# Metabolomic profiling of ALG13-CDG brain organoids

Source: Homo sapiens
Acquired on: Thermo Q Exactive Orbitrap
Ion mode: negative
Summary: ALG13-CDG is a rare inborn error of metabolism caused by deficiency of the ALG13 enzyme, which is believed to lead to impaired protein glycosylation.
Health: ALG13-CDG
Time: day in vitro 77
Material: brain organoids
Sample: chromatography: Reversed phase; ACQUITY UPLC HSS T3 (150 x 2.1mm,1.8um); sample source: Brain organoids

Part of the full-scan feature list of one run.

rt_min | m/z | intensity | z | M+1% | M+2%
0.79 | 116.929 | 6.2e7 | - | - | -
0.85 | 116.929 | 3.1e7 | - | - | -
0.93 | 201.026 | 8.8e7 | 1 | 4 | 14
0.93 | 217.003 | 2.6e7 | 1 | 6 | 1
0.96 | 283.028 | 2.7e7 | 1 | 3 | 15
1.07 | 403.000 | 3.9e7 | 1 | 11 | 8
1.07 | 156.991 | 2.3e7 | 1 | 5 | 8
1.08 | 305.023 | 9.0e7 | 1 | 9 | 1
1.08 | 387.026 | 6.4e7 | 1 | 11 | 2
1.08 | 223.020 | 6.2e7 | 1 | 6 | 1
1.08 | 469.030 | 4.0e7 | 1 | 13 | 2
1.08 | 485.004 | 3.5e7 | 1 | 13 | 6
1.08 | 320.996 | 3.4e7 | 1 | 8 | 7
1.08 | 567.007 | 2.9e7 | 1 | 15 | 7
1.08 | 551.033 | 2.3e7 | 1 | 15 | 3
1.08 | 649.010 | 2.1e7 | 1 | 17 | 5
1.09 | 141.017 | 3.0e8 | 1 | 4 | 1
1.15 | 141.017 | 2.5e8 | - | - | -
1.26 | 141.017 | 1.8e8 | 1 | 0 | -
1.38 | 102.056 | 2.5e7 | 1 | 7 | -
1.40 | 102.056 | 4.8e7 | 1 | 4 | -
1.42 | 102.056 | 4.5e7 | 1 | 4 | -
1.47 | 145.062 | 1.6e8 | - | - | -
1.47 | 179.056 | 2.7e7 | - | - | -
1.47 | 214.049 | 2.4e7 | - | - | -
1.47 | 239.077 | 1.8e7 | - | - | -
1.49 | 104.035 | 2.7e7 | 1 | 3 | 1
1.49 | 127.051 | 2.6e7 | 1 | 5 | -
1.49 | 88.040 | 2.5e7 | 1 | 4 | -
1.50 | 284.098 | 4.8e7 | 1 | 10 | -
1.50 | 214.049 | 4.8e7 | 1 | 5 | 1
1.50 | 118.051 | 2.5e7 | - | - | -
1.51 | 145.062 | 4.9e8 | 1 | 0 | 1
1.51 | 146.065 | 2.8e7 | 1 | 3 | 1
1.51 | 402.164 | 2.2e7 | 1 | 14 | 2
1.52 | 325.125 | 2.7e8 | 1 | 12 | 2
1.52 | 127.051 | 2.4e7 | 1 | 6 | -
1.53 | 268.104 | 4.7e7 | 1 | 10 | 1
1.54 | 298.114 | 1.8e8 | 1 | 11 | 2
1.54 | 118.051 | 9.7e7 | 1 | 4 | 1
